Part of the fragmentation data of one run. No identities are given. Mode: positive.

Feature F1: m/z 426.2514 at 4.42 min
++++ (over 50%) | 103.075; 426.252
+++ (20 to 50%) | 127.051; 129.089; 133.088; 147.107; 153.101; 176.081; 209.164; 219.171; 316.074; 323.181; 330.205; 423.744
++ (5 to 20%) | 129.071; 220.171; 235.085; 340.125; 349.860; 357.208; 375.246; 424.302

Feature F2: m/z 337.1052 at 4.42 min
++++ (over 50%) | 337.104
+++ (20 to 50%) | 263.805; 335.194
++ (5 to 20%) | 95.050; 138.081; 144.092; 156.074; 184.067; 242.161; 249.058; 254.892; 266.927; 267.055; 275.064; 281.142; 296.097; 317.211

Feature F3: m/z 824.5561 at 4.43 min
++++ (over 50%) | 824.552
+++ (20 to 50%) | 102.062; 201.124; 203.101; 271.097; 304.831; 359.677; 410.132; 424.104; 433.791; 450.841; 453.000; 525.118; 551.206; 562.367; 602.352; 642.878; 660.127; 697.740; 725.190; 727.083; 740.189

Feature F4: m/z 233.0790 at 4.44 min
++++ (over 50%) | 233.079
++ (5 to 20%) | 194.950; 210.103; 223.067

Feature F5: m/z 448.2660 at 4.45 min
++++ (over 50%) | 448.261
+++ (20 to 50%) | 103.075; 133.087; 161.118
++ (5 to 20%) | 89.059; 127.992; 131.109; 175.148; 177.085; 180.122; 207.109; 225.107; 226.892; 249.169; 253.141; 319.137; 323.222; 331.173; 335.185; 372.835; 389.266; 446.309

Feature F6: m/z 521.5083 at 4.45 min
++++ (over 50%) | 507.493
+++ (20 to 50%) | 133.093; 498.488; 508.507; 510.009; 519.339
++ (5 to 20%) | 103.103; 137.052; 159.034; 191.130; 232.107; 259.934; 273.150; 320.870; 332.190; 337.922; 341.189; 345.115; 404.494; 411.255; 442.479; 499.008

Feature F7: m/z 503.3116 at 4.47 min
++++ (over 50%) | 103.075; 147.102
+++ (20 to 50%) | 117.091; 161.118; 177.114
++ (5 to 20%) | 89.060; 123.037; 133.085; 134.090; 183.108; 189.044; 191.125; 221.140; 268.135; 275.150; 294.275; 297.194; 333.222; 368.876; 389.206; 499.954; 501.270

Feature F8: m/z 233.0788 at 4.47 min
++++ (over 50%) | 233.077
++ (5 to 20%) | 93.070; 105.068; 141.066; 144.088; 201.118; 215.099
+ (up to 5%) | 213.998

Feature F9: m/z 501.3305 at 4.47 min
++++ (over 50%) | 103.076; 147.102; 177.111
+++ (20 to 50%) | 89.059; 117.092; 133.085; 161.115; 265.166; 267.184; 499.802
++ (5 to 20%) | 165.111; 195.111; 199.104; 221.141; 254.163; 285.181; 333.202; 367.228; 399.255; 439.437; 489.783; 499.318

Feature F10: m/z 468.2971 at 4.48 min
++++ (over 50%) | 103.075; 133.085; 175.116; 203.082; 205.160; 221.134; 261.154; 297.150; 466.257
+++ (20 to 50%) | 161.092; 189.136; 201.073; 209.108; 223.155; 253.112; 279.690; 309.111; 309.184; 313.114; 343.211; 414.808; 433.229

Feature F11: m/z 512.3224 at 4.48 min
++++ (over 50%) | 103.075; 147.101
+++ (20 to 50%) | 117.090; 133.087; 235.152
++ (5 to 20%) | 87.050; 89.070; 161.115; 165.113; 191.127; 195.118; 202.118; 209.128; 223.161; 233.135; 246.150; 267.182; 280.691; 321.936; 442.478; 491.076; 507.501

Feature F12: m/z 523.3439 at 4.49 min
++++ (over 50%) | 89.060; 103.075; 117.092; 133.085; 147.102; 177.112
+++ (20 to 50%) | 146.086; 148.102; 191.124; 249.168; 327.204; 424.464; 498.502; 507.506; 521.272; 521.305; 521.344
++ (5 to 20%) | 253.163; 499.141; 505.314; 520.627; 521.792

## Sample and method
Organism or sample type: Homo sapiens
Mass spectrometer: maXis
Material: facial skin swab
Clinical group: healthy
Method: C18 reverse phase, ESI positive, maXis
Extract: ethanol-water 1:1
Study: Shiseido skin samples
Accession: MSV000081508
